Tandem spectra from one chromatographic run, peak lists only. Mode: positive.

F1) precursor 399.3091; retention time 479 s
(399.307,999) (339.231,113) (137.010,104) (397.231,102) (159.121,99) (97.109,96) (132.950,93) (237.103,93) (344.224,88) (111.126,83) (166.994,83) (112.899,82) (265.875,80) (237.039,79) (293.124,79) (329.952,79) (185.101,77) (213.112,77)

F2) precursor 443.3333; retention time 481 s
(443.333,999) (193.110,114) (399.246,110) (142.952,99) (359.135,99) (277.062,96) (314.266,96) (163.071,94) (215.972,92) (124.943,90) (209.035,90) (191.154,87) (270.236,87) (328.033,83) (121.035,78) (174.114,69) (361.108,69) (412.711,67)

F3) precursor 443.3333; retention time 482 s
(443.333,999) (125.065,142) (165.147,112) (398.258,112) (131.093,107) (174.980,101) (147.118,100) (309.289,100) (129.074,98) (95.093,96) (317.272,96) (383.155,94) (358.239,93) (87.049,91) (192.147,91) (157.089,87) (118.081,84) (122.098,84)

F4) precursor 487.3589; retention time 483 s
(487.357,999) (228.145,118) (158.965,110) (256.119,105) (165.093,102) (230.137,97) (227.041,94) (338.206,94) (339.285,91) (399.238,89) (321.189,87) (184.075,86) (143.088,84) (149.006,84) (367.234,84) (368.141,83) (330.179,79) (170.970,78)

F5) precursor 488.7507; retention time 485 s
(177.116,999) (299.178,897) (167.119,829) (278.218,784) (195.120,726) (406.246,704) (297.194,692) (89.066,647) (229.193,636) (401.284,624) (472.284,624) (313.012,602) (377.277,602) (459.298,602) (464.801,602) (472.383,590) (487.073,590) (107.974,579)

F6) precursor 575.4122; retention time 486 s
(259.170,999) (575.411,780) (127.034,326) (230.098,269) (203.107,205) (260.173,172) (186.110,165) (163.115,158) (185.102,128) (378.193,107) (161.101,104) (356.209,102) (107.057,93) (438.790,93) (204.115,89) (117.969,88) (248.917,88) (478.256,87)

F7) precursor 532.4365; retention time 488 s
(85.026,999) (143.020,977) (469.796,814) (494.229,771) (89.010,760) (109.072,738) (208.139,641) (247.087,641) (338.214,630) (199.108,608) (411.204,597) (300.153,586) (235.142,554) (424.858,554) (141.079,543) (245.122,543) (291.123,543) (289.119,532)

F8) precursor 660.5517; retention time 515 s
(379.281,999) (323.182,310) (267.124,308) (380.290,173) (305.262,165) (163.115,134) (304.260,134) (324.192,133) (377.259,110) (377.304,101) (471.247,91) (333.282,85) (357.242,83) (381.235,83) (354.254,82) (149.067,79) (267.014,79) (473.236,78)

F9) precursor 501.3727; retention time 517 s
(501.372,999) (195.067,156) (217.088,90) (123.125,89) (221.044,86) (153.100,83) (435.784,78) (223.063,77) (317.225,70) (383.122,70) (241.072,69) (499.363,69) (169.088,68) (412.246,68) (207.133,67) (248.112,67) (417.343,65) (457.272,65)

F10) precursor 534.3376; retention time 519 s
(534.336,999) (422.213,195) (423.215,107) (478.280,76) (143.022,53) (222.108,53) (366.150,49) (420.272,45) (424.219,45) (215.107,42) (115.030,39) (339.311,39) (249.108,38) (143.045,37) (253.106,37) (404.357,37) (193.164,36) (379.292,36)

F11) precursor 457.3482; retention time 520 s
(457.350,999) (247.249,103) (182.128,99) (181.107,90) (341.203,87) (396.221,87) (178.171,86) (183.022,86) (275.233,84) (393.342,84) (263.240,83) (211.103,82) (171.124,80) (125.067,74) (145.109,70) (200.131,64) (335.310,64) (355.198,64)

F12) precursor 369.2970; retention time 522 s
(369.298,999) (324.328,277) (325.329,212) (123.044,74) (133.001,72) (107.094,66) (187.102,65) (198.030,63) (293.254,63) (353.185,63) (161.093,62) (233.897,61) (271.165,61) (164.935,60) (179.024,60) (146.966,58) (260.144,55) (354.337,55)

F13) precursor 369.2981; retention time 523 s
(369.297,999) (324.322,271) (325.327,176) (282.132,130) (109.107,118) (197.066,115) (93.078,113) (184.188,109) (148.914,99) (207.108,97) (219.053,97) (255.138,97) (273.192,97) (247.246,95) (159.118,92) (133.106,90) (282.927,88) (307.303,88)

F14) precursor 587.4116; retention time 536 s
(587.410,999) (421.258,304) (530.348,265) (585.387,239) (335.202,144) (189.128,134) (327.192,117) (395.245,117) (184.075,114) (215.108,113) (245.157,110) (298.180,107) (340.177,107) (419.899,107) (88.960,99) (85.037,96) (178.163,95) (130.060,93)

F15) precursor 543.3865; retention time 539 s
(543.385,999) (87.050,126) (441.096,121) (483.383,121) (117.096,116) (541.428,116) (207.098,114) (267.084,104) (215.149,102) (540.943,102) (199.061,100) (333.297,100) (365.191,100) (460.326,100) (135.014,99) (256.804,99) (423.081,97) (395.252,95)

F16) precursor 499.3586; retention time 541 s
(499.358,999) (335.218,171) (189.096,93) (442.296,87) (335.297,81) (387.214,81) (151.130,75) (106.048,73) (192.037,72) (120.090,71) (234.110,70) (188.110,66) (191.110,65) (385.275,65) (155.013,64) (226.129,63) (247.218,63) (331.163,60)

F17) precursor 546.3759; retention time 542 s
(546.375,999) (434.251,238) (378.226,122) (197.080,115) (245.119,105) (318.168,91) (544.299,84) (435.251,82) (377.191,71) (124.087,69) (305.125,67) (543.310,65) (291.154,60) (195.109,57) (489.306,56) (207.068,56) (207.138,56) (222.076,56)

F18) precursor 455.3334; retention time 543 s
(455.335,999) (413.268,104) (137.105,101) (104.998,96) (211.147,95) (94.070,93) (187.100,92) (107.092,89) (198.136,86) (403.375,86) (129.107,85) (121.109,82) (200.204,80) (202.995,80) (242.936,79) (321.161,76) (175.020,75) (314.996,75)

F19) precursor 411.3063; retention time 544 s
(411.307,999) (105.078,182) (136.125,168) (136.069,166) (251.171,159) (229.167,155) (235.130,146) (233.186,144) (166.119,141) (375.327,137) (149.066,135) (109.115,132) (189.010,132) (213.170,128) (250.175,126) (229.124,121) (393.345,121) (237.103,119)

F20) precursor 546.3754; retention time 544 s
(546.377,999) (544.384,231) (378.226,216) (378.310,203) (416.236,193) (434.255,184) (184.075,180) (437.219,169) (315.236,161) (332.212,135) (322.168,133) (201.040,131) (315.211,131) (543.293,130) (265.146,126) (530.287,124) (489.311,122) (544.295,122)

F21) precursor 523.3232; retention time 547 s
(523.325,999) (264.121,280) (441.382,124) (465.523,124) (95.091,121) (379.161,121) (215.105,119) (411.193,119) (145.090,117) (221.123,117) (463.402,117) (483.339,117) (242.289,115) (174.991,113) (521.341,113) (124.947,111) (282.135,109) (265.163,107)

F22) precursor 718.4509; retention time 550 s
(718.447,999) (716.452,318) (715.452,306) (575.501,262) (546.296,249) (658.427,236) (606.318,145) (184.085,139) (656.416,139) (123.053,137) (316.162,135) (587.384,134) (272.168,126) (423.045,126) (617.555,126) (360.334,119) (385.228,119) (313.274,117)

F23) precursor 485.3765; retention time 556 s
(485.376,999) (294.776,180) (239.087,159) (162.924,155) (305.174,143) (151.144,137) (242.857,134) (184.900,132) (99.054,125) (97.109,123) (278.181,123) (411.745,121) (186.225,118) (193.126,118) (198.979,118) (273.815,116) (135.046,114) (406.346,114)

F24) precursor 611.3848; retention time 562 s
(611.385,999) (203.132,292) (145.087,275) (554.414,241) (189.114,195) (250.844,195) (371.309,176) (203.100,169) (272.856,145) (348.148,138) (608.384,138) (226.960,135) (359.202,135) (458.238,135) (470.342,133) (169.197,130) (242.289,130) (365.225,130)

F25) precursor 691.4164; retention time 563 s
(691.418,999) (446.188,214) (184.074,204) (279.124,175) (563.365,148) (99.048,123) (281.128,120) (146.106,114) (445.175,108) (229.995,104) (273.175,103) (255.159,101) (363.244,95) (99.086,92) (101.102,92) (115.083,92) (191.904,92) (175.130,90)

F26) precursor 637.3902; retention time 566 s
(211.099,999) (637.389,718) (251.101,266) (635.377,236) (576.392,181) (289.132,145) (193.087,141) (332.150,141) (212.100,136) (316.730,132) (176.115,130) (252.139,130) (575.351,130) (195.129,124) (244.845,124) (409.233,124) (335.164,121) (625.209,121)

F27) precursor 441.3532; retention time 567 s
(441.352,999) (135.007,116) (350.359,116) (373.657,112) (277.085,102) (227.146,101) (183.068,98) (102.947,96) (82.953,93) (146.063,90) (151.039,90) (208.073,88) (54.077,87) (320.260,87) (269.018,82) (121.105,81) (125.029,81) (223.099,81)

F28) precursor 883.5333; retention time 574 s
(883.534,999) (305.980,165) (184.076,112) (471.232,97) (528.307,93) (124.100,78) (524.195,78) (551.358,71) (162.909,70) (584.362,70) (637.315,69) (661.402,69) (551.405,68) (415.174,66) (627.245,63) (725.178,63) (879.529,63) (182.214,62)

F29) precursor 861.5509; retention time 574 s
(527.301,999) (415.173,522) (471.236,486) (637.301,377) (563.228,361) (472.244,318) (581.235,287) (582.238,271) (528.298,266) (619.292,261) (731.423,251) (416.181,221) (529.310,175) (184.074,171) (676.382,166) (620.298,164) (675.355,159) (732.426,142)

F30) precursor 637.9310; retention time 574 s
(203.131,999) (200.122,714) (87.051,710) (635.421,468) (117.098,456) (635.381,456) (636.394,389) (294.143,376) (261.168,372) (635.463,368) (229.146,330) (258.155,326) (203.171,322) (295.926,305) (231.154,301) (175.138,292) (311.156,292) (317.135,288)

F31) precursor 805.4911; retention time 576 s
(184.077,999) (415.182,190) (621.492,121) (622.487,100) (137.140,99) (139.098,93) (441.236,93) (744.480,85) (405.295,82) (435.305,81) (416.180,78) (621.538,77) (425.231,75) (581.229,75) (623.504,74) (185.093,71) (193.204,71) (395.229,71)

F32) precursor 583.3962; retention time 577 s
(215.107,999) (263.127,317) (216.109,146) (233.115,132) (195.101,103) (329.171,78) (358.206,66) (333.202,60) (343.248,59) (247.133,58) (417.242,47) (581.375,47) (164.188,46) (280.951,45) (311.138,45) (222.147,45) (342.725,45) (343.001,45)

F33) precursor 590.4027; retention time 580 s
(590.402,999) (478.281,302) (311.286,194) (335.223,171) (479.277,149) (128.165,145) (479.245,142) (588.561,131) (326.272,124) (214.121,122) (575.458,122) (479.349,117) (118.096,113) (291.218,111) (327.944,110) (587.435,110) (333.179,108) (356.120,108)

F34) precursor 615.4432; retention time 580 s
(615.444,999) (613.367,112) (263.131,92) (387.243,92) (312.300,87) (612.376,87) (456.309,86) (302.185,80) (455.341,80) (210.078,74) (236.883,74) (255.093,73) (347.285,73) (388.202,73) (573.363,73) (147.089,71) (308.290,71) (326.200,68)

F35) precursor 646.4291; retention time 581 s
(646.427,999) (586.406,352) (234.152,228) (534.302,152) (280.160,144) (474.286,116) (223.100,100) (587.409,81) (302.135,77) (262.145,77) (644.410,76) (205.083,71) (176.147,68) (362.157,61) (285.099,59) (475.287,59) (241.108,58) (216.101,55)

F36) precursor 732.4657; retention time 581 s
(732.467,999) (184.077,467) (306.170,240) (672.451,186) (673.448,171) (324.176,127) (307.169,114) (288.155,110) (729.482,110) (730.448,100) (308.168,97) (670.411,84) (97.057,74) (143.074,74) (620.336,72) (157.126,70) (371.178,69) (192.133,67)

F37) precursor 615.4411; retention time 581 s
(615.440,999) (611.881,176) (241.176,148) (117.098,142) (424.264,142) (284.152,133) (251.014,131) (489.415,119) (149.099,116) (223.096,116) (225.099,116) (223.123,114) (312.306,114) (307.146,112) (298.921,108) (366.199,108) (613.446,108) (268.826,106)

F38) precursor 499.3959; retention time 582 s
(499.396,999) (245.150,171) (184.091,161) (376.418,118) (199.134,114) (302.215,114) (312.981,107) (496.353,105) (300.966,102) (162.909,100) (457.286,100) (121.109,97) (123.024,97) (217.057,95) (115.978,92) (262.151,92) (191.110,90) (135.125,86)

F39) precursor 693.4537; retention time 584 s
(693.453,999) (691.447,165) (437.217,140) (505.352,97) (132.108,90) (691.506,76) (73.913,69) (193.052,68) (225.075,68) (348.178,68) (192.155,67) (483.357,67) (518.277,67) (509.373,66) (523.349,66) (336.159,65) (394.237,64) (149.062,63)

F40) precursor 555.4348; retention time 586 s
(446.251,999) (236.131,827) (234.114,637) (208.140,510) (254.143,335) (553.392,305) (334.130,276) (553.326,176) (206.121,170) (181.122,165) (447.256,148) (290.141,141) (498.349,138) (274.105,133) (237.130,132) (182.130,127) (217.118,125) (329.165,121)

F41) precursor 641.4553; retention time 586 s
(477.318,999) (278.141,417) (280.157,399) (641.451,385) (298.162,310) (478.319,254) (281.144,231) (639.433,230) (234.150,193) (262.145,179) (260.132,164) (584.395,158) (283.114,138) (479.330,123) (586.411,117) (527.300,113) (87.054,105) (223.100,104)

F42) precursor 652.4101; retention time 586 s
(223.098,999) (649.392,808) (650.421,726) (590.399,667) (652.412,615) (224.101,377) (283.117,343) (205.093,297) (241.104,281) (257.095,260) (284.149,258) (591.399,258) (589.363,240) (396.275,232) (568.421,222) (592.407,211) (650.335,189) (531.379,183)

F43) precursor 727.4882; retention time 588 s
(685.435,999) (686.438,710) (727.485,316) (361.212,315) (184.074,202) (561.393,159) (388.239,146) (687.450,133) (560.394,123) (306.170,112) (725.455,108) (664.489,106) (366.197,103) (343.075,100) (703.430,99) (175.138,95) (260.169,80) (168.991,77)

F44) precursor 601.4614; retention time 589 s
(601.465,999) (282.173,309) (278.225,171) (140.068,150) (223.164,148) (281.301,148) (223.140,144) (336.251,144) (177.135,134) (203.057,134) (283.172,130) (153.059,126) (246.150,126) (472.881,126) (437.184,124) (302.247,122) (147.120,119) (226.138,117)

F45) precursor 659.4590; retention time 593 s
(659.461,999) (495.261,644) (551.327,417) (607.383,338) (599.442,247) (600.431,205) (547.334,196) (333.143,178) (465.329,162) (353.207,160) (439.197,142) (577.461,142) (354.211,118) (487.311,111) (335.271,99) (466.338,97) (597.670,92) (601.440,90)

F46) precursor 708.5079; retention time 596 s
(607.386,999) (608.387,536) (551.325,528) (184.076,434) (663.448,379) (664.455,293) (495.259,281) (552.327,245) (361.215,235) (319.232,203) (665.443,172) (375.222,161) (495.360,147) (319.289,138) (413.271,132) (146.879,124) (601.851,119) (496.278,117)

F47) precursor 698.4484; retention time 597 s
(698.449,999) (413.270,438) (229.146,277) (200.127,273) (261.168,268) (203.134,261) (87.052,209) (696.489,189) (695.977,184) (307.188,155) (260.120,139) (417.246,138) (258.160,136) (88.056,134) (287.193,129) (87.055,120) (311.284,116) (162.911,109)

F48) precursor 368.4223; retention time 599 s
(324.320,999) (325.327,762) (123.119,503) (280.035,453) (135.062,446) (93.080,438) (166.160,424) (310.223,424) (162.088,402) (277.208,395) (157.183,388) (348.271,388) (142.008,374) (287.273,374) (179.141,367) (140.982,331) (349.326,331) (121.107,323)

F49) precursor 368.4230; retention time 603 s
(368.426,999) (324.324,165) (310.825,109) (349.316,99) (97.068,92) (197.155,90) (145.001,88) (251.064,85) (351.170,85) (137.138,80) (93.076,76) (119.094,75) (183.191,75) (191.090,75) (142.093,73) (257.266,72) (95.093,70) (325.331,70)

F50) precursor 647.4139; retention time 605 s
(645.488,999) (647.410,920) (281.142,448) (263.131,261) (535.277,249) (235.132,196) (207.139,194) (494.555,175) (93.084,168) (174.140,159) (280.157,159) (282.139,159) (236.140,143) (526.978,143) (645.323,143) (216.146,141) (269.870,141) (476.264,141)

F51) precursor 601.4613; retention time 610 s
(601.463,999) (322.162,131) (226.230,104) (87.058,88) (415.238,88) (349.700,87) (463.320,86) (89.070,83) (434.362,83) (387.986,81) (559.386,81) (375.095,72) (222.140,69) (260.172,68) (599.456,67) (217.124,64) (542.422,63) (228.255,62)

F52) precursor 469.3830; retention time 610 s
(469.385,999) (287.104,114) (100.121,91) (284.811,88) (215.101,78) (375.192,76) (165.131,75) (167.088,73) (433.376,73) (217.154,72) (433.194,70) (467.419,67) (180.858,66) (184.890,64) (467.196,64) (427.175,63) (387.141,58) (171.017,55)

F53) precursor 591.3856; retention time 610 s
(591.384,999) (211.062,408) (285.128,303) (310.309,297) (419.234,256) (479.260,208) (327.337,188) (480.265,176) (229.069,159) (588.555,159) (193.050,149) (367.137,147) (531.365,143) (309.322,141) (328.348,141) (264.160,137) (210.895,135) (589.361,133)

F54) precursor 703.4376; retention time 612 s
(259.169,999) (230.097,730) (355.071,355) (373.094,336) (149.065,303) (371.101,280) (260.174,226) (663.449,211) (231.105,204) (445.121,203) (186.110,189) (430.089,186) (356.065,185) (701.406,151) (163.121,148) (359.040,144) (534.747,144) (372.092,138)

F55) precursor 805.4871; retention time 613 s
(471.236,999) (527.298,866) (415.175,689) (581.232,529) (528.303,522) (472.238,381) (416.178,327) (184.079,234) (675.353,209) (731.410,191) (529.303,168) (676.346,168) (563.224,165) (637.291,143) (476.289,121) (279.025,114) (677.363,111) (209.791,109)

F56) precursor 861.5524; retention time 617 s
(861.553,999) (472.236,380) (415.177,368) (471.239,368) (675.337,285) (527.298,248) (528.305,248) (583.367,216) (186.117,213) (433.188,210) (358.815,205) (582.233,205) (731.423,205) (858.524,199) (236.174,193) (516.396,190) (421.215,187) (800.537,187)

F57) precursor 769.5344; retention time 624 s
(769.529,999) (184.076,260) (430.292,255) (421.255,252) (431.300,225) (712.473,207) (271.220,177) (422.253,177) (259.083,175) (177.166,172) (269.204,172) (365.711,167) (602.412,165) (380.842,160) (256.205,155) (319.122,155) (339.919,155) (605.499,155)

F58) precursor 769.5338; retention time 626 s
(769.530,999) (627.545,216) (334.162,210) (421.282,194) (430.292,181) (602.443,171) (361.204,165) (764.054,157) (325.120,147) (242.304,137) (146.987,135) (368.163,135) (341.314,133) (488.377,133) (362.202,130) (402.956,130) (544.229,130) (478.310,128)

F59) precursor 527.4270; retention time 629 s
(527.431,999) (271.129,183) (276.088,183) (357.156,183) (119.968,167) (419.825,146) (190.905,144) (461.372,141) (307.143,130) (223.887,127) (375.154,127) (413.261,127) (191.027,125) (215.108,125) (300.315,125) (191.905,121) (391.295,121) (371.161,118)

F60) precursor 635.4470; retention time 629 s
(635.449,999) (633.435,552) (523.321,318) (524.337,145) (587.788,109) (233.748,96) (411.190,96) (158.022,93) (525.355,91) (521.312,88) (199.153,87) (300.119,84) (510.558,84) (184.896,83) (219.068,80) (349.203,80) (120.993,79) (130.164,78)

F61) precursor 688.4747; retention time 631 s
(686.450,999) (688.475,904) (685.433,435) (308.150,290) (610.464,237) (514.323,212) (326.161,183) (632.445,181) (685.491,169) (626.459,167) (317.276,128) (229.134,126) (520.365,125) (184.083,119) (547.714,119) (240.125,118) (295.960,118) (175.137,116)

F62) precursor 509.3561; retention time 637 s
(509.355,999) (315.273,126) (298.690,110) (219.002,108) (238.162,106) (242.882,106) (273.801,106) (393.363,101) (241.221,98) (410.334,98) (162.913,96) (222.976,95) (293.126,95) (423.247,93) (507.374,93) (341.095,91) (206.087,90) (210.964,90)

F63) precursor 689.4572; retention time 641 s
(689.455,999) (686.437,181) (190.903,142) (342.180,125) (687.596,123) (687.539,122) (466.221,120) (685.399,120) (189.027,118) (309.138,113) (117.062,110) (237.149,108) (326.771,105) (687.431,105) (357.227,102) (95.095,100) (255.153,100) (307.198,100)

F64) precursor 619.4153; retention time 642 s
(619.414,999) (617.415,198) (507.302,189) (574.355,172) (616.485,129) (616.572,120) (426.323,117) (303.235,112) (564.366,109) (216.804,106) (171.073,100) (495.355,100) (123.046,98) (215.095,98) (251.117,98) (445.308,98) (573.357,97) (146.914,95)

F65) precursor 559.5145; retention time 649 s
(559.513,999) (557.486,58) (450.277,42) (244.089,38) (515.314,38) (319.815,35) (388.217,35) (232.131,34) (491.522,34) (251.158,33) (557.392,32) (389.000,31) (88.058,30) (470.182,30) (149.993,29) (555.425,29) (191.142,28) (487.265,28)

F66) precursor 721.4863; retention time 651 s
(721.486,999) (719.472,372) (285.099,219) (465.330,210) (607.350,203) (249.084,186) (551.494,181) (609.369,163) (279.159,153) (361.327,151) (87.051,146) (157.166,146) (107.979,144) (693.368,141) (235.133,139) (276.868,137) (385.181,137) (172.038,134)

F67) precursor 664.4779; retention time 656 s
(664.478,999) (662.494,737) (553.353,406) (552.355,390) (510.342,254) (535.492,237) (661.558,217) (278.192,212) (195.993,209) (214.022,206) (394.257,206) (87.051,203) (662.420,200) (316.197,195) (380.223,192) (171.103,186) (226.958,183) (323.141,183)

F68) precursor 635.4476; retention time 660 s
(635.449,999) (633.434,830) (522.308,172) (523.317,171) (521.303,131) (524.327,89) (409.186,75) (453.693,62) (277.188,57) (151.047,55) (344.771,55) (216.931,53) (317.187,53) (365.351,52) (503.428,52) (522.930,49) (577.361,49) (250.284,48)

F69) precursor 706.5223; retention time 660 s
(706.522,999) (594.396,309) (703.510,254) (482.276,230) (608.390,215) (230.931,206) (483.276,184) (309.034,180) (205.065,175) (259.172,175) (321.243,173) (663.449,173) (419.068,171) (704.504,160) (344.236,153) (186.109,147) (666.047,145) (390.171,140)

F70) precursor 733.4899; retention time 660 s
(733.488,999) (731.516,519) (235.165,461) (730.520,349) (487.324,341) (247.834,330) (309.177,301) (215.175,291) (176.087,261) (206.139,254) (234.226,240) (293.201,240) (145.102,236) (344.918,236) (184.077,229) (390.862,229) (137.112,225) (203.137,225)

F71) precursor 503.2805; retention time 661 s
(503.280,999) (457.276,293) (399.245,225) (353.230,182) (501.329,182) (501.418,182) (500.351,174) (120.083,168) (135.009,165) (151.039,165) (251.099,162) (253.110,157) (208.940,154) (447.343,154) (215.087,151) (140.119,148) (188.148,148) (322.163,148)

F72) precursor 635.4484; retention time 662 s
(635.448,999) (633.434,307) (523.321,202) (521.308,94) (524.328,89) (522.317,73) (297.137,38) (477.316,36) (76.941,33) (497.708,31) (632.519,31) (184.891,30) (421.827,30) (467.442,29) (195.065,29) (271.152,29) (468.246,29) (137.059,29)

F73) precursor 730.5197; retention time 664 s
(730.519,999) (728.494,239) (184.081,202) (727.466,197) (728.553,155) (172.063,138) (687.428,137) (728.001,133) (354.227,129) (184.898,127) (708.447,127) (618.413,124) (698.424,120) (185.073,117) (429.268,107) (283.109,106) (89.004,104) (200.123,104)

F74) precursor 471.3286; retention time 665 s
(471.329,999) (184.889,181) (319.399,148) (137.063,136) (133.105,132) (407.199,122) (413.295,119) (205.090,115) (213.239,115) (284.130,113) (341.209,111) (413.327,111) (468.992,111) (111.050,103) (345.194,103) (228.087,97) (254.178,97) (299.264,97)

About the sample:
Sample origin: Mus musculus
Instrument: maXis
Sample: method: extraction ethanol-water (9:1); C18 positive ESI; sex: female; extract: ethanol-water (9:1); health: healthy; genotype: germ free
Dataset: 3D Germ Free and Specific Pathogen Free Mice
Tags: mouse
MassIVE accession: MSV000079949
